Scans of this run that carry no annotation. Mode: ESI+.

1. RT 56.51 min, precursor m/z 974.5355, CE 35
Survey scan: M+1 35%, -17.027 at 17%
-----
758.085;12
827.511;13
844.521;12
845.446;100
876.611;11
881.649;12
899.445;18
930.198;13
951.025;36
956.317;86
-----

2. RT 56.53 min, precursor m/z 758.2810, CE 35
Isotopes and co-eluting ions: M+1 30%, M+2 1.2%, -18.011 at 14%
-----
526.201;4
593.382;9
611.352;63
612.412;15
629.259;20
683.394;4
722.375;49
723.381;12
740.336;100
741.323;22
-----

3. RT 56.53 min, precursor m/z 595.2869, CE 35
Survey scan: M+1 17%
-----
466.301;12
470.424;3
487.336;66
488.380;6
505.357;55
518.387;5
535.461;85
560.452;3
577.276;59
578.332;100
-----

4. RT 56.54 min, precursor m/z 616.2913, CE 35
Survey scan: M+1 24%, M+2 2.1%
-----
257.091;12
277.154;15
278.221;14
437.260;70
438.252;68
455.181;44
456.286;36
473.206;16
598.297;81
599.361;100
-----

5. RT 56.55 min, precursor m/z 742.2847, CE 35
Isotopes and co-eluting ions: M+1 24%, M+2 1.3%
-----
577.414;9
594.340;11
595.306;44
611.628;6
612.321;15
613.323;26
667.369;7
706.488;11
723.295;97
724.270;100
-----

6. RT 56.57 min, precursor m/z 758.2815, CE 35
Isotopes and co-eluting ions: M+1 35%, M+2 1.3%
-----
526.221;4
593.336;8
611.356;60
612.357;14
629.251;17
683.404;4
722.309;47
723.441;12
740.310;100
741.281;18
-----

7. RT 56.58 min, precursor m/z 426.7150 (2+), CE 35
-----
177.033;4
234.103;100
284.211;15
308.214;2
312.327;67
408.404;3
409.332;3
417.609;12
619.346;6
677.540;2
-----

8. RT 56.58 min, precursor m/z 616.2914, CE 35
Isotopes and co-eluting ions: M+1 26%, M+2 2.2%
-----
257.132;17
277.180;24
437.239;78
438.244;61
455.232;61
456.346;33
473.224;17
474.239;13
598.321;95
599.320;100
-----

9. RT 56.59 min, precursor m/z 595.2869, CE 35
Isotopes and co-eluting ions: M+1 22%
-----
301.165;6
466.327;15
487.369;69
505.353;63
517.349;6
518.352;5
535.402;78
576.694;5
577.335;64
578.368;100
-----

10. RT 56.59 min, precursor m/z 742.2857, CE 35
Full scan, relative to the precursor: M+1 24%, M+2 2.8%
-----
577.330;6
594.249;9
595.284;47
612.365;12
613.393;20
649.284;4
667.414;5
706.290;7
723.270;65
724.291;100
-----

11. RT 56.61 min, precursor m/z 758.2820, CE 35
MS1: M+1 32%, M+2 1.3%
-----
526.155;4
593.333;10
611.365;59
612.387;17
629.246;19
630.255;5
722.346;49
723.374;13
740.293;100
741.296;22
-----

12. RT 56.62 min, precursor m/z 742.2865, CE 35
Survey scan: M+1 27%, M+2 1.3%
-----
577.406;5
594.487;8
595.326;44
612.354;9
613.416;17
649.283;3
667.268;4
706.352;5
723.314;47
724.316;100
-----

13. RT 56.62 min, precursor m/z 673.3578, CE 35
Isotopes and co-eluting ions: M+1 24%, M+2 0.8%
-----
373.326;38
483.436;7
500.447;6
501.426;8
510.460;17
517.352;76
527.383;20
545.423;4
655.327;7
656.466;100
-----

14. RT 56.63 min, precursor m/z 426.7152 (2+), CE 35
-----
176.997;6
234.097;100
284.267;17
308.175;2
312.349;66
394.962;3
408.275;4
409.312;5
417.625;12
619.398;6
-----

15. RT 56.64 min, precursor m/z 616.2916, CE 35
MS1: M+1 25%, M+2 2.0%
-----
257.111;14
277.249;18
437.221;46
438.363;56
455.227;35
456.246;32
473.188;18
474.306;11
598.316;64
599.312;100
-----

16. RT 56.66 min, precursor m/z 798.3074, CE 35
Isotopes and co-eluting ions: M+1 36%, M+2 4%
-----
343.182;9
489.276;7
576.335;10
633.346;12
634.481;9
651.373;100
669.308;24
723.378;9
762.373;13
780.316;71
-----

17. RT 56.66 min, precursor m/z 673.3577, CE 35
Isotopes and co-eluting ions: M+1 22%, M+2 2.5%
-----
373.344;29
482.381;3
483.370;5
500.434;8
501.433;9
510.498;18
517.421;65
527.419;13
545.484;5
656.377;100
-----

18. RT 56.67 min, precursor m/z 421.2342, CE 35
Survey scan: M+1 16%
-----
275.213;2
277.197;2
292.329;3
294.235;3
375.328;1
386.395;2
404.244;100
-----

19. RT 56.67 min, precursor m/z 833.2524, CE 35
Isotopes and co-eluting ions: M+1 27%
-----
271.076;53
272.170;2
433.190;8
475.305;3
501.143;2
519.147;100
520.081;6
585.299;4
814.393;4
815.372;3
-----

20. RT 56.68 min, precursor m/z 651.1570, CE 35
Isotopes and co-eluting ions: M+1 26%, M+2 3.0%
-----
271.048;100
272.157;30
403.233;2
434.120;5
475.080;4
519.172;57
520.220;38
565.118;6
566.251;4
633.325;2
-----

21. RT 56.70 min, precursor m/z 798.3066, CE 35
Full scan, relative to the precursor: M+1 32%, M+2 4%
-----
343.240;8
489.400;7
576.282;11
633.331;13
634.385;8
651.338;100
668.798;9
669.441;21
762.383;12
780.286;85
-----

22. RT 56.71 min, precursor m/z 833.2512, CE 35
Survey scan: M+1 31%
-----
271.062;61
313.299;1
433.181;6
475.195;3
500.935;1
519.215;100
585.335;5
747.311;1
814.191;2
815.207;4
-----

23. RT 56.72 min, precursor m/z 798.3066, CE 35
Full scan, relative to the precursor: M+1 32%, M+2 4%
-----
576.274;14
634.411;11
651.319;100
652.399;32
669.264;29
670.335;10
723.409;10
762.366;10
780.286;87
781.361;35
-----

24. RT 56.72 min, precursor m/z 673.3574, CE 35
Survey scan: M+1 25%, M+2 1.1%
-----
373.271;31
483.398;4
500.543;6
501.374;7
510.395;18
517.484;66
527.438;14
529.316;3
639.411;4
656.376;100
-----

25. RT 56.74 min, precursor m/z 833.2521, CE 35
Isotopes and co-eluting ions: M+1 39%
-----
271.066;58
313.230;1
433.201;9
475.202;2
519.140;100
585.215;6
747.010;1
814.416;2
815.297;2
-----

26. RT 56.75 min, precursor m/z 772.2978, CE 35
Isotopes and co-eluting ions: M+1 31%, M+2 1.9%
-----
593.351;46
625.308;71
636.361;100
643.437;30
718.295;20
722.357;54
736.267;65
740.302;71
753.758;25
754.394;92
-----

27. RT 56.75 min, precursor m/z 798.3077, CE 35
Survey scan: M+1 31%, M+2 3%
-----
343.262;6
489.225;5
576.328;14
633.254;15
634.381;5
651.381;98
669.348;26
723.258;7
762.377;13
780.370;100
-----

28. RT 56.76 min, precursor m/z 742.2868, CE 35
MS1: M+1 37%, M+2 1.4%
-----
492.255;2
595.313;45
596.301;7
613.278;11
614.355;2
649.382;3
667.330;3
706.387;2
724.300;100
725.291;16
-----

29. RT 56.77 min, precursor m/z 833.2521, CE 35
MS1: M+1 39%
-----
271.078;52
272.189;3
433.129;8
475.178;2
501.247;1
519.185;100
520.267;10
585.225;4
586.318;1
815.275;2
-----

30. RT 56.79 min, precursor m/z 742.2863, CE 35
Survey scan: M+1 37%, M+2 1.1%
-----
449.323;2
492.305;2
595.318;42
596.270;5
613.308;11
649.299;3
667.377;2
706.361;2
724.288;100
725.267;13
-----

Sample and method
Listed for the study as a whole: Petroselinum crispum, blank sample
Acquired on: LTQ-FT (Thermo Fisher Scientific)
Sample: tissue: root; cultivar: Paramount; treatment: cultivation shelf grown
Project: LC-MS analysis of parsley
